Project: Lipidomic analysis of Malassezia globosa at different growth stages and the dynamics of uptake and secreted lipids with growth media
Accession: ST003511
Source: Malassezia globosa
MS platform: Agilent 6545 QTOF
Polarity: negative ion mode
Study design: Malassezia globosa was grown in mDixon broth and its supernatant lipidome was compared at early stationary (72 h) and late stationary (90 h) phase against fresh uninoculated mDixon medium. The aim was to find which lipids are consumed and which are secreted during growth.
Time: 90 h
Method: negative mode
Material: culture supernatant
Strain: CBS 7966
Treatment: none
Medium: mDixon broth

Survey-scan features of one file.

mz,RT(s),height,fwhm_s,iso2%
870.543,63,1.2e3,5,-
449.046,63,1.0e3,2,-
573.330,63,9.8e2,3,-
445.246,63,9.2e2,3,-
543.231,63,9.1e2,3,-
1385.890,63,2.1e3,5,-
975.612,63,1.0e3,5,-
518.312,63,9.7e2,2,-
890.580,63,9.3e2,2,-
715.467,64,1.9e3,3,-
538.319,64,1.3e3,3,-
1355.924,64,1.1e3,3,-
188.138,64,1.8e3,5,-
461.307,64,1.1e3,3,-
608.323,64,1.0e3,4,-
786.521,64,9.8e2,6,-
535.325,64,1.5e3,4,-
560.331,64,1.2e3,5,-
758.490,64,1.2e3,4,-
637.138,64,9.6e2,7,-
231.160,64,9.5e2,3,-
520.328,64,9.3e2,5,-
475.308,65,1.6e3,5,-
428.282,65,1.5e3,6,-
607.327,65,1.1e3,4,-
1391.903,65,9.9e2,3,-
232.763,65,1.0e3,4,-
185.118,65,9.3e2,2,-
518.349,66,2.4e3,3,-
527.324,66,2.1e3,2,-
311.223,66,1.5e3,4,-
453.287,66,9.9e2,4,-
399.240,67,1.9e3,3,-
357.229,67,1.2e3,5,-
490.319,67,9.4e2,2,-
255.161,67,1.4e3,4,-
155.874,67,1.0e3,8,-
463.271,67,1.1e3,4,-
393.266,68,1.5e3,2,-
264.967,68,1.1e3,3,-
109.041,68,1.8e3,9,-
116.025,68,1.1e3,11,-
223.798,68,1.2e3,6,-
125.899,69,1.9e3,9,-
576.318,69,1.3e3,3,-
221.800,69,1.0e3,8,-
525.319,69,1.7e3,3,-
170.833,69,1.6e3,6,-
911.637,69,1.4e3,3,-
506.331,69,1.2e3,3,-
477.268,69,1.1e3,2,-
451.309,70,1.3e3,3,-
172.830,70,1.2e3,6,-
169.834,70,1.2e3,8,-
203.016,70,1.2e3,5,-
925.650,70,1.1e3,2,-
168.836,70,9.1e2,8,-
385.240,70,1.7e3,3,-
869.544,70,2.4e3,3,-
504.298,70,2.1e3,2,-
549.269,70,1.5e3,3,-
107.025,70,1.5e3,6,-
469.239,70,9.9e2,3,-
912.639,70,9.5e2,4,-
841.549,71,1.7e3,2,-
901.606,71,1.6e3,2,-
507.278,71,1.5e3,4,-
138.859,71,1.0e3,2,-
595.275,71,9.2e2,3,-
893.542,71,1.4e3,2,-
520.254,71,1.4e3,2,-
503.264,71,1.3e3,3,-
493.237,71,1.1e3,2,-
528.319,71,1.1e3,2,-
467.302,71,1.1e3,2,-
525.289,71,1.9e3,4,-
520.364,71,1.2e3,3,-
897.556,71,1.0e3,2,55
524.292,71,9.9e2,4,-
915.570,71,9.4e2,2,-
522.296,72,1.0e3,3,-
201.150,72,9.6e2,4,-
225.795,72,9.5e2,9,-
119.025,72,1.2e3,5,-
327.219,73,1.7e3,5,-
480.291,73,1.7e3,5,-
943.636,73,9.3e2,3,-
564.317,73,1.9e3,3,-
975.594,73,1.8e3,2,-
520.310,73,1.7e3,2,86
257.177,73,1.5e3,2,-
616.318,73,1.4e3,2,-
563.319,73,1.4e3,3,-
742.459,73,9.6e2,2,-
204.018,73,2.0e3,2,-
534.345,73,1.9e3,2,-
480.270,73,1.5e3,2,-
157.015,73,1.4e3,4,-
589.321,73,1.1e3,2,-
431.301,73,9.8e2,3,-
